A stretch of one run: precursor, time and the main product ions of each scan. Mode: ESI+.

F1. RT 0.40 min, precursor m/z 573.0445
146.9785 0.13
164.9892 0.14
182.9992 0.07
207.0006 0.09
216.9840 0.14
234.9948 0.45
253.0052 1.00
254.0082 0.09
271.0159 0.16
305.0010 0.06
323.0117 0.11
395.0140 0.92
396.0165 0.15
397.0158 0.10

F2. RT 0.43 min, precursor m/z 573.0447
146.9785 0.17
164.9891 0.12
182.9986 0.07
216.9853 0.13
234.9953 0.38
253.0052 1.00
254.0073 0.09
271.0162 0.16
277.0054 0.07
323.0112 0.14
377.0035 0.08
395.0143 0.78
396.0169 0.10
397.0298 0.14

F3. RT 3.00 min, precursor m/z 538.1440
85.0296 0.05
127.0393 0.07
145.0492 0.19
163.0590 0.04
177.0552 0.20
178.0602 0.03
195.0656 0.09
219.0175 0.05
237.0286 0.07
329.0833 0.03
347.0953 1.00
348.0987 0.09
363.0595 0.13
381.0702 0.15

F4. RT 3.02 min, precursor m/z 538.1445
85.0280 0.04
127.0381 0.05
136.0764 0.03
145.0301 0.03
145.0493 0.11
177.0541 0.13
195.0645 0.10
237.0291 0.04
329.0855 0.03
344.0877 0.03
347.0951 1.00
348.0986 0.05
363.0616 0.04
381.0698 0.09

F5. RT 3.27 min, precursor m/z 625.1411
287.0553 0.03
393.9719 0.02
475.9944 0.02
477.9878 0.04
540.0051 0.10
558.0155 0.03
622.0283 1.00
623.0319 0.20

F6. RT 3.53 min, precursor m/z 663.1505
177.0535 1.00
279.0377 0.23
287.0545 0.36
321.0517 0.36
335.0785 0.17
363.0580 0.13
432.1107 0.25
539.1071 0.13
547.0818 0.18
575.1349 0.72
575.6374 0.57
576.1346 0.12
622.0284 0.73
663.1514 0.22

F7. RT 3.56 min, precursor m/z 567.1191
147.0437 1.00
158.9958 0.11
165.0568 0.10
182.0335 0.19
243.0167 0.12
287.0560 0.41
345.0501 0.13
361.0229 0.19
363.0609 0.12
379.0339 0.17
389.0695 0.10
398.0753 0.09
403.0328 0.29
479.1006 0.38

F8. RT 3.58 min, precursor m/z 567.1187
147.0440 1.00
148.0465 0.10
158.9956 0.09
182.0368 0.10
243.0188 0.13
287.0539 0.52
317.0522 0.10
336.0789 0.12
345.0495 0.17
361.0249 0.14
363.0605 0.18
379.0345 0.21
403.0345 0.36
479.1013 0.42

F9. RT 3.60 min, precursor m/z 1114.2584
147.0440 0.42
148.0488 0.04
287.0550 0.32
309.0982 0.18
339.1090 0.04
463.0868 1.00
464.0901 0.24
465.0914 0.08
475.1257 0.04
655.1959 0.05
771.1732 0.05
941.2348 0.09
942.2344 0.05
957.2076 0.04

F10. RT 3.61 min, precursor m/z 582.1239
145.0262 0.22
158.9971 0.12
177.0545 1.00
178.0572 0.13
182.0336 0.17
219.0179 0.11
287.0545 0.45
345.0484 0.21
361.0232 0.12
363.0591 0.14
379.0292 0.14
403.0319 0.27
404.0769 0.11
494.1050 0.42

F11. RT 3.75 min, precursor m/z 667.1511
145.0486 0.08
287.0543 0.97
288.0563 0.23
463.0863 0.17
464.1011 0.04
622.0273 1.00
623.0323 0.18
624.0412 0.06

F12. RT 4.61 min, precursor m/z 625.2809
393.9709 0.02
455.9861 0.02
475.9920 0.03
477.9889 0.05
540.0042 0.12
558.0173 0.04
622.0281 1.00
623.0319 0.25

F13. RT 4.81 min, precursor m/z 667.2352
425.1268 0.05
440.1463 0.24
441.1459 0.06
540.0012 0.10
558.0203 0.04
622.0275 1.00
623.0367 0.11
667.2339 0.72

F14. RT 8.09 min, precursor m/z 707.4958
706.4726 0.10
707.4896 1.00

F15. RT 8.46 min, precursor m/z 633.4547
633.3510 0.03
633.4560 1.00

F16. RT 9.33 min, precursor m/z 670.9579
575.5092 0.06
667.4000 0.08
668.3974 0.07
670.9588 1.00

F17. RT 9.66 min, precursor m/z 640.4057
617.4093 0.07
640.4104 1.00

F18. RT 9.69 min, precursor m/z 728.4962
117.0915 0.05
728.4988 1.00

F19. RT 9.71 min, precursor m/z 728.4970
727.4609 0.02
728.4980 1.00
728.9162 0.03

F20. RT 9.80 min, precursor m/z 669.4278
311.2960 0.06
646.4365 0.06
646.9297 0.06
667.4108 0.14
669.4320 1.00

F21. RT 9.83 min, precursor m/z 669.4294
646.4257 0.07
646.9318 0.08
667.4075 0.19
669.4288 1.00

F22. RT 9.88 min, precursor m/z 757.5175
184.0732 0.25
755.4623 0.13
757.5180 1.00

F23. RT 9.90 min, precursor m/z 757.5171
175.1340 0.03
184.0716 0.12
331.2137 0.02
447.2993 0.02
755.4369 0.03
757.5199 1.00

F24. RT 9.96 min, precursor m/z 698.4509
575.5017 0.05
599.4868 0.03
601.5262 0.06
603.5356 0.04
675.4501 0.04
675.9545 0.04
698.4501 1.00

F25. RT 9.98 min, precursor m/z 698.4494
575.4974 0.05
597.4798 0.04
603.5328 0.03
675.4466 0.06
675.9442 0.03
698.4504 1.00

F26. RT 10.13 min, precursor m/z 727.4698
599.4999 0.03
601.5154 0.03
704.4753 0.05
704.9688 0.02
727.4720 1.00

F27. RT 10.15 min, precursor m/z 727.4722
87.0419 0.05
200.1222 0.02
475.2937 0.02
599.5021 0.06
704.4664 0.05
704.9717 0.06
705.4816 0.04
727.4727 1.00

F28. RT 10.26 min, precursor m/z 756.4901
184.0756 0.06
733.4882 0.06
756.4940 1.00

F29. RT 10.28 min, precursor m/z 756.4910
184.0735 0.11
203.1299 0.03
733.4889 0.10
733.9971 0.05
756.4924 1.00

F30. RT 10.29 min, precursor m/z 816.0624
337.1063 0.02
505.3399 0.02
814.5521 0.09
816.0616 1.00

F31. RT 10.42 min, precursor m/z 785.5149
184.0714 0.15
762.4995 0.05
763.0142 0.04
785.5139 1.00

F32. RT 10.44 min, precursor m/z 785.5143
87.0457 0.02
184.0712 0.06
258.1660 0.02
284.8142 0.02
475.2802 0.02
533.3281 0.02
762.5111 0.05
763.0195 0.03
785.5125 1.00

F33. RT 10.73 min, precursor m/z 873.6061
117.0901 0.02
389.2490 0.02
447.2984 0.03
563.3846 0.03
621.4256 0.04
679.4540 0.02
873.6006 1.00

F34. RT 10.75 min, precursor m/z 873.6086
115.0740 0.02
117.0934 0.02
184.0762 0.01
186.1248 0.02
190.9036 0.03
389.2530 0.03
505.3342 0.02
563.3801 0.03
679.4497 0.02
737.4968 0.02
873.6020 1.00

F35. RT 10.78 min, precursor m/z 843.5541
200.1182 0.03
203.1257 0.01
417.2444 0.02
475.2892 0.02
533.3335 0.02
534.3271 0.01
591.3693 0.02
649.4091 0.02
650.4108 0.01
820.5565 0.01
821.5597 0.01
823.5376 0.02
843.5554 1.00

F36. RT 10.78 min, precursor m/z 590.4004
309.3258 0.05
310.3094 0.06
327.3375 0.05
587.5490 0.09
590.4002 1.00

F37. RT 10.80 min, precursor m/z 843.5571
87.0453 0.03
417.2484 0.02
475.2914 0.02
533.3300 0.02
591.3663 0.02
649.4325 0.02
707.4578 0.02
765.4910 0.02
820.5504 0.04
821.0461 0.02
841.0978 0.02
843.5556 1.00

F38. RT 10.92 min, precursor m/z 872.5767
99.0795 0.02
200.1226 0.02
417.2378 0.02
475.2816 0.02
533.3189 0.03
591.3745 0.03
649.4241 0.02
707.4529 0.03
765.4987 0.02
870.0925 0.02
870.6028 0.03
872.5757 1.00

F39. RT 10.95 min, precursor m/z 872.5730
87.0436 0.02
117.0908 0.03
200.1230 0.02
476.2923 0.02
533.3384 0.04
591.3726 0.02
707.4540 0.02
765.5060 0.01
766.4924 0.02
849.5741 0.02
850.0743 0.02
870.0979 0.02
870.5975 0.02
872.5767 1.00

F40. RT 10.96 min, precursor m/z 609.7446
282.3131 0.03
310.3152 0.04
563.5522 0.03
607.5295 0.05
609.7474 1.00

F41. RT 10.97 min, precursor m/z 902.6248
175.1342 0.02
186.1230 0.03
244.1645 0.03
447.2913 0.02
505.3342 0.02
563.3748 0.02
621.4078 0.02
737.5059 0.02
902.6252 1.00

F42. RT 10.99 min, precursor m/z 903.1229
186.1243 0.03
215.1443 0.02
389.2515 0.04
447.3006 0.02
505.3347 0.02
563.3807 0.03
621.4255 0.02
679.4686 0.03
901.6046 0.05
903.1246 1.00

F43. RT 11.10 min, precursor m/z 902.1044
341.1916 0.02
417.2468 0.03
475.2880 0.02
533.3340 0.02
591.3698 0.02
592.3737 0.02
649.4165 0.02
707.4614 0.03
765.5059 0.02
823.5405 0.02
879.0835 0.02
899.1222 0.02
900.1180 0.02
902.0985 1.00

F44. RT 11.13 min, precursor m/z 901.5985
87.0430 0.02
157.1224 0.02
229.1440 0.01
417.2460 0.03
475.2962 0.02
533.3339 0.03
534.3312 0.01
591.3726 0.03
649.4127 0.03
707.4501 0.02
765.4919 0.02
823.5334 0.02
899.1143 0.02
901.5980 1.00

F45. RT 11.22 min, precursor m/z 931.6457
175.1331 0.02
186.1242 0.02
563.3798 0.02
621.4221 0.02
679.4592 0.02
737.5186 0.02
795.5580 0.02
929.6740 0.02
931.6426 1.00

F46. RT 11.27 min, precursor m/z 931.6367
563.3771 0.02
564.3721 0.02
649.4028 0.02
679.4668 0.02
765.4915 0.02
929.1445 0.02
929.9854 0.02
931.6356 1.00

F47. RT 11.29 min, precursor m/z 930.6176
255.1569 0.02
287.1862 0.02
359.2084 0.02
417.2420 0.02
476.2952 0.02
533.3319 0.03
591.3654 0.04
649.4147 0.02
707.4538 0.05
708.4500 0.02
765.5061 0.03
823.5547 0.03
928.1422 0.02
930.6194 1.00

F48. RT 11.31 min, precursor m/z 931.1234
115.0736 0.01
200.1238 0.02
475.2857 0.02
533.3328 0.02
591.3729 0.03
707.4556 0.04
765.5055 0.02
824.5501 0.01
881.5718 0.02
908.1116 0.02
928.1379 0.02
928.6443 0.02
929.1370 0.01
931.1186 1.00

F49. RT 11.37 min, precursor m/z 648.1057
647.4368 0.17
647.7600 0.12
648.1072 0.94
648.4411 1.00

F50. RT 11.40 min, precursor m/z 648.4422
409.2617 0.02
648.4414 1.00

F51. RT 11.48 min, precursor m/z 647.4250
186.1261 0.07
351.2217 0.07
438.2811 0.12
447.2923 0.09
505.3372 0.07
554.8759 0.05
563.3707 0.06
621.4174 0.06
632.0944 0.07
632.4186 0.06
632.7637 0.06
633.0931 0.08
647.4236 1.00

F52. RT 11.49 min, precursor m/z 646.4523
215.1464 0.56
409.2713 0.96
438.2896 0.97
447.2892 0.77
475.2853 0.65
554.3875 0.61
632.0824 1.00
632.4149 0.94
643.4092 0.59

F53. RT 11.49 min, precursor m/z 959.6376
87.0454 0.03
157.1234 0.03
186.1214 0.02
229.1424 0.03
359.2064 0.02
417.2469 0.02
475.2892 0.02
591.3755 0.02
649.4199 0.03
707.4498 0.02
765.5020 0.03
824.5546 0.02
957.1656 0.02
959.6400 1.00

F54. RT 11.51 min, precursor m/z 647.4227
409.2691 0.04
438.2970 0.05
447.2959 0.05
467.3034 0.04
475.2985 0.05
505.3454 0.05
563.3728 0.05
632.0889 0.04
632.4286 0.08
643.5710 0.04
647.4226 1.00

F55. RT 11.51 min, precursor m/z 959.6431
87.0436 0.02
99.0816 0.02
157.1190 0.02
200.1208 0.02
533.3348 0.02
591.3836 0.02
649.4111 0.04
707.4608 0.02
765.5024 0.02
957.6569 0.03
959.6407 1.00

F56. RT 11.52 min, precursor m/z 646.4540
389.2506 0.54
409.2702 0.58
563.3831 0.62
621.4196 0.62
632.0833 0.52
632.7672 1.00

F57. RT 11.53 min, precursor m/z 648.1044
409.2675 0.02
447.2978 0.02
496.3260 0.02
563.3798 0.01
621.4071 0.02
622.4379 0.01
632.0881 0.02
632.4246 0.01
632.7584 0.01
648.1038 1.00

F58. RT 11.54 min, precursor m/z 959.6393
87.0443 0.03
533.3275 0.02
649.4111 0.02
957.1694 0.03
959.6332 1.00

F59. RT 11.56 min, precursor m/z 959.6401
99.0797 0.04
959.6407 1.00

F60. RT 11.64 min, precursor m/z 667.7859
409.2657 0.03
648.0905 0.03
651.4267 0.04
667.7869 1.00

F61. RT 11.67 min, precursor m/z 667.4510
409.2708 0.02
417.2395 0.03
475.2929 0.02
510.5612 0.03
652.1088 0.02
667.4501 1.00

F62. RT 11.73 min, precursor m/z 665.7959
380.2446 0.42
389.2465 0.58
417.2436 0.31
423.2629 0.33
438.7887 0.41
447.2858 0.30
467.3098 0.32
510.5592 0.56
533.3311 0.34
651.4354 0.56
651.7623 1.00
652.1158 0.43
662.7476 0.38
663.4557 0.36

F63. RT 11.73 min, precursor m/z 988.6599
592.3768 0.03
707.4659 0.03
823.5259 0.03
988.6627 1.00

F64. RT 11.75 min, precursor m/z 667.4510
186.1259 0.01
351.2263 0.01
389.2510 0.01
409.2707 0.01
447.2998 0.01
467.3123 0.01
467.8141 0.01
496.3169 0.01
505.3372 0.02
525.3591 0.01
651.4271 0.01
652.0994 0.02
667.4518 1.00

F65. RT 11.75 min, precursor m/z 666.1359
157.1090 0.41
389.2549 0.38
409.2614 1.00
467.3142 0.39
651.4372 0.90
651.7615 0.41
652.1062 0.36
663.4549 0.39
663.7681 0.35

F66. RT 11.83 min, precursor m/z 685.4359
685.4371 1.00

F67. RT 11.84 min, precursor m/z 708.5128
439.1983 0.05
495.2649 0.35
496.2767 0.13
497.2722 0.04
551.3284 0.62
552.3337 0.25
553.3403 0.05
607.3950 1.00
608.3961 0.36
609.4017 0.07
663.4528 0.83
664.4584 0.25
705.8125 0.05
706.1349 0.07

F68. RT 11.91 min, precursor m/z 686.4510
568.3751 0.02
651.7694 0.02
670.7770 0.04
671.1045 0.04
671.7802 0.02
683.4444 0.02
686.4512 1.00

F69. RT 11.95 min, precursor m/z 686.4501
533.3362 0.02
559.5222 0.05
670.7825 0.04
671.1163 0.04
671.4344 0.03
686.4492 1.00

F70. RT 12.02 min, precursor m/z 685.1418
380.2586 0.56
409.2682 0.50
467.8144 0.49
505.3398 0.72
559.5175 0.55
621.4074 0.47
670.7836 0.52
671.1226 1.00
683.4277 0.57

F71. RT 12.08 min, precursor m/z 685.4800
135.0020 0.68
380.2482 1.00
409.2729 0.83
679.4633 0.68
682.4211 0.60
683.3906 0.61

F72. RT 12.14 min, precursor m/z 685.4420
409.2656 0.11
409.7763 0.09
685.4339 1.00

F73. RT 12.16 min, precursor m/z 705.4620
417.2481 0.04
687.1412 0.07
690.4699 0.10
690.7843 0.04
691.1259 0.04
705.4661 1.00

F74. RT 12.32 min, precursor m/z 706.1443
467.3060 0.03
706.1456 1.00

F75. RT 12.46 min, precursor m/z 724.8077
597.4786 0.09
685.4378 0.24
686.4388 0.16
706.8200 0.12
724.8124 1.00

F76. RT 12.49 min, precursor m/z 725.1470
599.4911 0.05
685.4365 0.23
706.1600 0.07
706.4858 0.07
723.4941 0.10
725.1481 1.00

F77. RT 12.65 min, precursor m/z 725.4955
685.4360 0.17
723.5053 0.07
725.4937 1.00

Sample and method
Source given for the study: food metagenome
Instrument: maXis
Sample: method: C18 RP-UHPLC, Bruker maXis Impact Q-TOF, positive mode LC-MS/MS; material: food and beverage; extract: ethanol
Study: Global Foodomics dataset 3500
Repository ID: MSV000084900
